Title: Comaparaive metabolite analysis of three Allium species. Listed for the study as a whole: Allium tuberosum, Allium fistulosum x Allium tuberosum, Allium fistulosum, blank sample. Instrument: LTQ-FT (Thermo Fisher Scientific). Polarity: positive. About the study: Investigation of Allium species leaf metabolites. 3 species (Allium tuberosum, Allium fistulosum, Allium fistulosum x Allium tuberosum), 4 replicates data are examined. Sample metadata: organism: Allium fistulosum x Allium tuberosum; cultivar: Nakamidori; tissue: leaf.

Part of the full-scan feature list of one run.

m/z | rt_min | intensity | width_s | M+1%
235.180 | 9.14 | 1.1e5 | 31 | 19
235.180 | 9.61 | 1.1e5 | 18 | -
235.180 | 10.09 | 1.1e5 | 33 | -
178.053 | 10.20 | 1.5e5 | 5 | -
205.062 | 10.25 | 2.0e5 | 6 | -
664.115 | 10.25 | 1.6e5 | 4 | -
235.180 | 10.44 | 1.2e5 | 16 | 16
438.980 | 10.49 | 2.2e5 | 10 | 12
437.973 | 10.49 | 2.0e5 | 11 | -
235.180 | 10.69 | 1.2e5 | 35 | -
235.180 | 11.44 | 1.1e5 | 37 | -
470.108 | 11.47 | 1.3e5 | 12 | 15
548.204 | 11.49 | 2.3e5 | 10 | 43
444.156 | 11.49 | 1.8e5 | 10 | 36
340.109 | 11.49 | 1.7e5 | 12 | 22
173.128 | 12.40 | 2.8e5 | 10 | 8
268.104 | 12.43 | 6.4e5 | 7 | -
649.217 | 12.58 | 1.3e5 | 7 | -
173.129 | 12.73 | 1.2e5 | 12 | -
173.128 | 12.82 | 3.9e5 | 11 | -
235.181 | 13.06 | 1.2e5 | 7 | -
781.260 | 13.13 | 2.0e5 | 8 | 36
235.181 | 13.19 | 1.1e5 | 8 | -
235.180 | 13.31 | 1.3e5 | 15 | -
206.048 | 13.56 | 1.1e5 | 12 | -
235.180 | 13.64 | 1.3e5 | 30 | -
282.155 | 13.69 | 1.5e5 | 8 | -
235.181 | 13.83 | 1.2e5 | 10 | -
396.089 | 14.06 | 2.9e5 | 12 | 18
235.181 | 14.25 | 1.3e5 | 8 | -
235.180 | 14.36 | 1.4e5 | 20 | -
166.086 | 14.83 | 3.5e5 | 12 | 10
207.113 | 14.86 | 7.8e5 | 10 | 11
166.086 | 14.89 | 3.5e5 | 8 | 10
207.113 | 14.94 | 3.5e5 | 8 | -
235.180 | 14.94 | 1.5e5 | 32 | -
235.180 | 15.17 | 1.5e5 | 13 | -
632.215 | 15.24 | 1.6e5 | 9 | 29
235.181 | 15.26 | 1.5e5 | 9 | -
235.180 | 15.31 | 1.6e5 | 9 | -
235.180 | 15.35 | 1.7e5 | 16 | -
654.199 | 15.38 | 1.2e5 | 8 | -
354.078 | 15.40 | 3.3e6 | 18 | 1
707.150 | 15.40 | 1.5e5 | 7 | 30
355.082 | 15.43 | 3.3e5 | 18 | 10
444.093 | 15.55 | 4.6e5 | 15 | 13
434.583 | 15.63 | 2.0e5 | 7 | 36
800.175 | 15.68 | 5.4e5 | 14 | 63
1186.280 | 15.68 | 2.9e5 | 14 | 102
773.149 | 15.68 | 1.3e5 | 17 | 46
773.212 | 15.71 | 6.5e6 | 16 | 37
235.181 | 15.74 | 2.8e5 | 15 | 17
919.274 | 15.83 | 1.1e6 | 13 | 45
235.181 | 15.83 | 2.8e5 | 11 | 17
873.205 | 15.83 | 1.8e5 | 13 | 91
434.584 | 15.83 | 1.6e5 | 18 | -
554.111 | 15.86 | 1.7e5 | 9 | 27
444.093 | 15.92 | 2.7e5 | 13 | -
194.030 | 16.30 | 1.4e5 | 7 | -
235.180 | 16.33 | 1.8e5 | 35 | -
235.057 | 16.33 | 1.0e5 | 5 | -
194.030 | 16.36 | 1.6e5 | 7 | -
859.214 | 16.38 | 1.0e6 | 13 | 42
554.110 | 16.38 | 2.2e5 | 18 | 27
415.117 | 16.57 | 1.6e5 | 9 | 24
312.108 | 16.66 | 1.5e5 | 11 | 15
235.180 | 16.72 | 1.9e5 | 15 | -
444.092 | 16.94 | 2.5e5 | 16 | 13
205.097 | 17.17 | 2.8e5 | 9 | -
205.097 | 17.28 | 8.0e5 | 10 | 12
246.124 | 17.28 | 2.4e5 | 8 | -
390.121 | 17.28 | 1.2e5 | 7 | -
1111.312 | 17.31 | 1.8e5 | 8 | 53
205.097 | 17.34 | 4.6e5 | 7 | 20
390.122 | 17.47 | 2.8e5 | 11 | 15
235.180 | 17.50 | 2.0e5 | 9 | -
444.093 | 17.62 | 7.5e5 | 18 | 14
235.180 | 17.73 | 1.9e5 | 11 | -
771.198 | 17.78 | 1.9e5 | 10 | 34
470.108 | 17.81 | 6.0e5 | 12 | 13
757.218 | 17.84 | 5.8e5 | 11 | 32
383.191 | 17.87 | 1.3e5 | 9 | -
233.149 | 17.87 | 1.2e5 | 6 | -
233.150 | 17.93 | 1.7e5 | 7 | -
235.181 | 17.96 | 1.8e5 | 8 | 20
536.197 | 17.98 | 1.2e5 | 15 | 37
611.160 | 18.01 | 2.5e5 | 10 | 37
235.180 | 18.01 | 2.1e5 | 34 | -
576.186 | 18.13 | 1.9e5 | 15 | 25
470.108 | 18.15 | 5.8e5 | 10 | 15
773.213 | 18.27 | 3.6e5 | 10 | 38
487.192 | 18.34 | 2.0e5 | 8 | -
235.181 | 18.40 | 1.9e5 | 7 | -
217.155 | 18.40 | 1.7e5 | 6 | -
470.108 | 18.45 | 5.8e5 | 16 | 15
235.181 | 18.58 | 1.9e5 | 7 | -
235.180 | 18.64 | 2.2e5 | 8 | -
935.246 | 18.71 | 5.7e5 | 10 | 48
235.181 | 18.77 | 2.5e5 | 14 | -
442.171 | 18.77 | 1.1e5 | 9 | -
807.243 | 18.82 | 1.6e5 | 8 | -
821.259 | 18.82 | 1.5e5 | 6 | -
470.109 | 18.85 | 2.2e5 | 8 | -
736.207 | 18.88 | 2.2e5 | 9 | 33
802.268 | 18.88 | 2.0e5 | 8 | -
782.248 | 18.88 | 1.8e5 | 8 | 39
766.181 | 18.88 | 1.6e5 | 12 | 24
380.107 | 18.88 | 1.1e5 | 9 | -
380.094 | 18.90 | 2.3e7 | 9 | 13
759.182 | 18.90 | 1.6e6 | 9 | 26
1138.273 | 18.90 | 4.8e5 | 6 | 54
906.302 | 18.90 | 1.2e5 | 8 | -
235.181 | 18.93 | 2.6e5 | 8 | 19
736.170 | 18.95 | 5.6e5 | 14 | 30
920.316 | 18.98 | 1.4e5 | 11 | 45
770.320 | 19.03 | 1.7e5 | 9 | 35
373.222 | 19.06 | 2.5e5 | 8 | 21
434.202 | 19.16 | 1.1e5 | 9 | -
417.176 | 19.19 | 2.0e5 | 9 | -
389.217 | 19.31 | 1.7e5 | 9 | 25
757.219 | 19.35 | 6.8e5 | 8 | 28
235.181 | 19.44 | 2.5e5 | 24 | -
417.103 | 19.44 | 2.3e5 | 26 | -
387.092 | 19.47 | 4.1e5 | 24 | 13
235.181 | 19.57 | 2.4e5 | 20 | 16
404.119 | 19.57 | 1.6e5 | 22 | 15
323.073 | 19.60 | 1.5e5 | 11 | -
827.097 | 19.60 | 1.1e5 | 26 | 33
482.038 | 19.63 | 1.4e5 | 21 | 17
470.109 | 19.69 | 4.4e5 | 16 | 13
766.180 | 19.72 | 7.6e5 | 8 | 31
796.191 | 19.72 | 1.6e5 | 8 | 30
798.243 | 19.72 | 1.3e5 | 8 | -
380.094 | 19.74 | 6.1e6 | 10 | 15
1298.340 | 19.77 | 2.0e5 | 8 | 59
979.273 | 19.80 | 3.2e5 | 10 | 48
920.234 | 19.80 | 1.1e5 | 10 | -
919.251 | 19.83 | 1.5e6 | 9 | 48
235.181 | 19.83 | 2.4e5 | 7 | 18
528.115 | 19.83 | 1.2e5 | 10 | 57
291.174 | 19.86 | 1.0e5 | 7 | -
611.161 | 19.89 | 1.2e6 | 9 | 36
235.181 | 19.92 | 2.7e5 | 22 | 16
949.262 | 20.01 | 2.3e6 | 10 | 46
543.121 | 20.01 | 2.3e5 | 10 | 53
976.223 | 20.01 | 1.9e5 | 10 | 92
552.193 | 20.15 | 1.3e5 | 13 | 28
630.112 | 20.15 | 1.1e5 | 14 | 22
382.110 | 20.18 | 8.2e5 | 8 | 13
470.108 | 20.29 | 2.2e6 | 18 | 13
235.181 | 20.37 | 2.0e5 | 6 | 11
235.180 | 20.42 | 2.4e5 | 7 | -
391.233 | 20.51 | 1.6e5 | 9 | -
697.162 | 20.54 | 2.8e5 | 11 | 30
919.252 | 20.57 | 7.7e5 | 10 | 47
528.115 | 20.57 | 1.1e5 | 10 | -
434.202 | 20.67 | 1.6e5 | 9 | 24
392.192 | 20.70 | 3.0e5 | 11 | 13
213.112 | 20.70 | 1.9e5 | 7 | -
276.586 | 20.70 | 1.1e5 | 7 | -
949.263 | 20.73 | 5.6e5 | 11 | 43
235.181 | 20.76 | 2.5e5 | 24 | -
380.032 | 20.76 | 1.4e5 | 236 | -
235.180 | 20.85 | 2.3e5 | 22 | -
949.261 | 21.12 | 1.6e5 | 8 | 38
470.109 | 21.29 | 5.4e5 | 12 | 14
412.067 | 21.35 | 2.0e5 | 9 | -
982.835 | 21.38 | 7.9e5 | 9 | 146
751.107 | 21.38 | 5.2e5 | 7 | 11
750.857 | 21.38 | 4.0e5 | 7 | 86
235.181 | 21.38 | 2.7e5 | 16 | 14
751.609 | 21.38 | 2.0e5 | 9 | -
982.809 | 21.38 | 1.8e5 | 9 | 133
1473.752 | 21.38 | 1.0e5 | 9 | 196
1081.882 | 21.47 | 2.0e5 | 8 | 154
326.181 | 21.54 | 1.4e5 | 8 | -
507.280 | 21.60 | 1.5e5 | 10 | 32
475.218 | 21.66 | 2.6e5 | 12 | 24
235.181 | 21.73 | 2.4e5 | 12 | -
977.502 | 21.80 | 2.2e5 | 8 | 161
747.108 | 21.80 | 1.4e5 | 6 | -
235.181 | 21.86 | 2.2e5 | 11 | -
395.191 | 21.89 | 5.1e5 | 11 | 15
412.218 | 21.89 | 1.6e5 | 11 | 19
449.110 | 21.89 | 1.1e5 | 11 | -
624.303 | 22.12 | 1.5e5 | 8 | 35
235.180 | 22.30 | 2.3e5 | 7 | 18
595.166 | 22.33 | 3.1e5 | 9 | 24
235.181 | 22.41 | 2.3e5 | 22 | -
224.012 | 22.47 | 1.1e5 | 26 | -
405.176 | 22.50 | 1.9e5 | 7 | -
787.208 | 22.53 | 1.2e5 | 8 | 30
428.098 | 22.58 | 1.7e5 | 10 | 11
556.111 | 22.58 | 1.1e5 | 12 | 19
461.166 | 22.61 | 3.2e5 | 10 | 19
478.192 | 22.61 | 1.3e5 | 10 | 34
235.180 | 22.64 | 2.3e5 | 32 | -
903.256 | 22.67 | 1.5e5 | 9 | 53
1106.547 | 22.70 | 3.6e5 | 8 | 109
756.006 | 22.70 | 2.4e5 | 8 | 93
738.033 | 22.70 | 1.2e5 | 8 | 118
178.035 | 22.70 | 1.0e5 | 8 | -
465.233 | 22.73 | 2.4e5 | 8 | -
482.260 | 22.73 | 1.2e5 | 10 | -
611.190 | 22.83 | 1.0e5 | 9 | 27
419.191 | 22.92 | 1.1e5 | 11 | -
235.181 | 23.00 | 2.1e5 | 12 | -
660.101 | 23.14 | 1.2e5 | 9 | 25
178.035 | 23.14 | 1.1e5 | 11 | -
224.012 | 23.17 | 1.2e5 | 34 | -
1131.450 | 23.23 | 3.8e5 | 7 | 56
593.188 | 23.23 | 1.5e5 | 9 | 76
235.181 | 23.30 | 2.0e5 | 7 | -
810.356 | 23.35 | 3.0e5 | 11 | 49
810.106 | 23.35 | 3.0e5 | 10 | 61
809.855 | 23.35 | 1.7e5 | 10 | -
235.180 | 23.40 | 2.3e5 | 14 | -
1179.580 | 23.60 | 2.4e5 | 8 | 64
224.012 | 23.69 | 1.1e5 | 12 | -
1193.598 | 23.72 | 8.1e5 | 10 | 61
633.267 | 23.72 | 1.3e5 | 8 | 75
969.399 | 23.82 | 2.7e6 | 10 | 50
512.163 | 23.82 | 3.8e5 | 10 | 57
757.198 | 23.95 | 2.8e5 | 8 | 33
385.045 | 23.95 | 1.1e5 | 10 | -
1177.602 | 24.02 | 1.1e6 | 8 | 66
645.782 | 24.02 | 2.4e5 | 8 | 89
1177.564 | 24.02 | 1.6e5 | 8 | 57
235.181 | 24.06 | 2.7e5 | 42 | -
380.032 | 24.06 | 1.4e5 | 67 | -
1031.543 | 24.09 | 1.3e5 | 10 | 55
224.012 | 24.09 | 1.1e5 | 15 | -
787.208 | 24.15 | 4.0e5 | 9 | 34
224.012 | 24.15 | 1.2e5 | 38 | -
461.238 | 24.21 | 5.8e5 | 10 | 19
515.157 | 24.21 | 2.5e5 | 10 | 11
478.265 | 24.21 | 1.2e5 | 12 | 28
235.180 | 24.29 | 2.5e5 | 14 | 16
1047.538 | 24.29 | 1.4e5 | 9 | 53
224.012 | 24.41 | 1.4e5 | 20 | -
235.180 | 24.50 | 2.4e5 | 14 | -
445.243 | 24.58 | 1.9e5 | 9 | 27
517.173 | 24.61 | 1.1e5 | 9 | -
235.180 | 24.64 | 2.4e5 | 13 | -
757.197 | 24.75 | 1.2e5 | 8 | 35
454.113 | 24.77 | 8.3e5 | 10 | 14
235.180 | 24.83 | 2.3e5 | 18 | -
224.012 | 24.97 | 1.5e5 | 37 | -
235.180 | 25.05 | 2.3e5 | 17 | -
241.074 | 25.11 | 1.0e5 | 15 | -
459.222 | 25.20 | 1.1e5 | 8 | 19
224.012 | 25.25 | 1.6e5 | 8 | -
224.012 | 25.33 | 1.6e5 | 5 | -
1069.796 | 25.42 | 2.3e5 | 8 | 180
454.113 | 25.42 | 2.0e5 | 7 | -
224.012 | 25.42 | 1.6e5 | 8 | -
241.074 | 25.45 | 1.2e5 | 24 | -
224.012 | 25.47 | 1.1e5 | 11 | -
235.181 | 25.69 | 2.8e5 | 11 | 17
235.180 | 25.76 | 3.0e5 | 10 | -
1105.415 | 25.82 | 1.1e5 | 11 | 71
459.222 | 26.01 | 1.2e5 | 10 | -
235.180 | 26.04 | 3.2e5 | 19 | 16
241.074 | 26.04 | 1.2e5 | 23 | -
807.345 | 26.17 | 2.6e5 | 9 | 41
235.180 | 26.20 | 2.9e5 | 7 | -
241.075 | 26.33 | 1.2e5 | 8 | -
235.180 | 26.36 | 3.2e5 | 17 | -
241.074 | 26.40 | 1.4e5 | 27 | -
508.090 | 26.46 | 1.5e5 | 9 | 20
807.345 | 26.52 | 5.6e5 | 8 | 43
235.180 | 26.57 | 2.7e5 | 10 | -
301.042 | 26.57 | 1.5e5 | 10 | -
486.085 | 26.62 | 2.0e5 | 10 | 27
224.186 | 26.74 | 1.0e5 | 13 | -
301.042 | 26.90 | 1.4e5 | 13 | -
235.180 | 26.93 | 3.0e5 | 22 | -
241.074 | 26.93 | 1.4e5 | 34 | -
241.075 | 27.14 | 1.3e5 | 7 | -
235.180 | 27.33 | 3.0e5 | 26 | -
241.074 | 27.33 | 1.4e5 | 17 | -
301.042 | 27.46 | 1.9e5 | 11 | 10
235.180 | 27.55 | 3.0e5 | 25 | -
226.039 | 27.58 | 1.3e5 | 6 | -
185.012 | 27.58 | 1.1e5 | 12 | -
226.039 | 27.61 | 1.5e5 | 6 | -
241.074 | 27.61 | 1.5e5 | 19 | 7
241.074 | 27.74 | 1.4e5 | 6 | 8
241.074 | 27.83 | 1.7e5 | 22 | -
235.180 | 27.93 | 3.3e5 | 13 | -
241.075 | 27.99 | 1.6e5 | 7 | -
374.160 | 28.05 | 1.2e5 | 9 | 21
1103.102 | 28.17 | 1.1e5 | 20 | -
235.180 | 28.27 | 3.3e5 | 24 | -
235.181 | 28.32 | 3.2e5 | 5 | 14
241.074 | 28.35 | 1.6e5 | 7 | -
344.149 | 28.38 | 1.2e6 | 10 | 2
687.291 | 28.38 | 3.0e5 | 9 | 33
345.152 | 28.38 | 2.6e5 | 10 | -
241.074 | 28.41 | 1.8e5 | 23 | -
235.181 | 28.59 | 3.0e5 | 8 | -
235.180 | 28.69 | 3.3e5 | 18 | -
821.359 | 28.76 | 1.1e5 | 10 | 51
235.180 | 28.96 | 3.1e5 | 24 | 18
315.093 | 28.99 | 1.7e5 | 169 | -
241.075 | 29.16 | 1.6e5 | 8 | -
378.036 | 29.19 | 3.1e5 | 8 | -
241.075 | 29.29 | 1.8e5 | 8 | -
235.180 | 29.32 | 3.4e5 | 16 | -
241.074 | 29.39 | 1.9e5 | 12 | 8
457.116 | 29.54 | 3.7e5 | 11 | 20
235.180 | 29.54 | 3.2e5 | 29 | -
241.074 | 29.54 | 2.2e5 | 5 | 9
859.305 | 29.54 | 1.4e5 | 9 | 49
822.413 | 29.54 | 1.2e5 | 7 | -
241.074 | 29.61 | 2.3e5 | 23 | 8
315.093 | 29.61 | 1.6e5 | 13 | -
163.025 | 29.78 | 4.7e5 | 14 | 8
474.142 | 29.78 | 4.3e5 | 11 | 16
204.051 | 29.78 | 2.3e5 | 9 | 16
811.303 | 29.78 | 1.4e5 | 7 | 34
325.041 | 29.81 | 1.1e5 | 11 | -
163.025 | 29.84 | 4.1e5 | 7 | 9
609.289 | 29.84 | 1.1e5 | 21 | -
235.180 | 30.22 | 3.2e5 | 28 | -
241.074 | 30.35 | 2.2e5 | 16 | -
235.180 | 30.53 | 3.2e5 | 28 | -
241.075 | 30.62 | 2.2e5 | 8 | -
241.074 | 30.68 | 2.4e5 | 28 | -
235.181 | 30.72 | 3.0e5 | 12 | -
235.180 | 30.78 | 3.1e5 | 10 | -
224.012 | 30.78 | 1.1e5 | 19 | -
378.036 | 30.81 | 3.1e5 | 8 | -
282.101 | 30.85 | 1.1e5 | 77 | -
235.180 | 30.88 | 3.3e5 | 6 | -
241.075 | 30.98 | 2.1e5 | 8 | 6
241.074 | 31.17 | 2.6e5 | 15 | -
241.075 | 31.32 | 2.4e5 | 7 | 5
380.032 | 31.32 | 1.9e5 | 140 | -
327.057 | 31.39 | 1.1e5 | 13 | -
612.244 | 31.50 | 4.7e5 | 10 | 42
241.074 | 31.53 | 2.5e5 | 20 | -
235.180 | 31.56 | 3.2e5 | 48 | -
224.012 | 31.62 | 1.0e5 | 18 | -
241.074 | 31.69 | 2.8e5 | 11 | 7
601.158 | 31.72 | 1.7e5 | 11 | 24
564.265 | 31.72 | 1.1e5 | 11 | -
283.031 | 31.75 | 1.3e5 | 9 | -
235.180 | 31.84 | 3.0e5 | 32 | -
211.028 | 31.87 | 1.3e5 | 7 | -
163.025 | 31.90 | 1.6e5 | 5 | -
252.054 | 31.93 | 1.1e5 | 11 | -
211.028 | 31.99 | 2.3e5 | 11 | -
163.025 | 31.99 | 1.4e5 | 14 | -
241.074 | 32.02 | 2.5e5 | 31 | -
241.075 | 32.08 | 2.7e5 | 7 | 6
235.181 | 32.14 | 2.5e5 | 7 | -
224.012 | 32.14 | 1.1e5 | 45 | -
211.028 | 32.26 | 3.2e5 | 5 | 18
810.416 | 32.32 | 6.6e5 | 1489 | 81
211.028 | 32.32 | 6.1e5 | 10 | 9
235.181 | 32.32 | 3.2e5 | 9 | -
421.049 | 32.32 | 3.1e5 | 8 | 13
252.054 | 32.32 | 2.9e5 | 10 | -
351.979 | 32.32 | 1.8e5 | 13 | -
520.973 | 32.32 | 1.2e5 | 10 | -
241.074 | 32.48 | 2.9e5 | 25 | -
235.180 | 32.51 | 3.1e5 | 27 | -
241.075 | 32.55 | 2.9e5 | 8 | -
235.181 | 32.58 | 3.1e5 | 8 | -
235.181 | 32.70 | 3.1e5 | 7 | -
224.012 | 32.73 | 1.3e5 | 47 | -
235.181 | 32.80 | 3.1e5 | 8 | -
211.028 | 32.93 | 1.6e5 | 11 | -
235.180 | 32.96 | 3.1e5 | 30 | -
351.979 | 32.99 | 1.8e5 | 13 | -
241.075 | 33.02 | 2.7e5 | 7 | -
252.054 | 33.02 | 1.7e5 | 9 | -
314.269 | 33.05 | 2.7e5 | 9 | 24
282.101 | 33.17 | 1.3e5 | 73 | -
241.075 | 33.24 | 2.8e5 | 8 | -
316.284 | 33.24 | 1.4e5 | 10 | 30
224.012 | 33.34 | 1.3e5 | 27 | -
241.074 | 33.43 | 3.2e5 | 36 | -
224.012 | 33.49 | 1.3e5 | 11 | -
269.102 | 33.52 | 1.1e5 | 11 | -
334.295 | 33.54 | 1.5e5 | 9 | -
282.101 | 33.54 | 1.1e5 | 11 | -
330.264 | 33.61 | 2.7e5 | 10 | 17
211.028 | 33.61 | 1.3e5 | 6 | -
1027.841 | 33.61 | 1.1e5 | 58 | -
316.284 | 33.64 | 1.5e6 | 9 | 27
211.028 | 33.66 | 1.8e5 | 9 | -
380.033 | 33.69 | 1.7e5 | 8 | -
351.979 | 33.69 | 1.2e5 | 12 | -
241.074 | 33.72 | 3.2e5 | 11 | -
235.180 | 33.74 | 3.3e5 | 7 | -
241.074 | 33.77 | 3.3e5 | 6 | -
609.291 | 33.77 | 1.1e5 | 21 | -
1046.578 | 33.84 | 1.4e5 | 18 | -
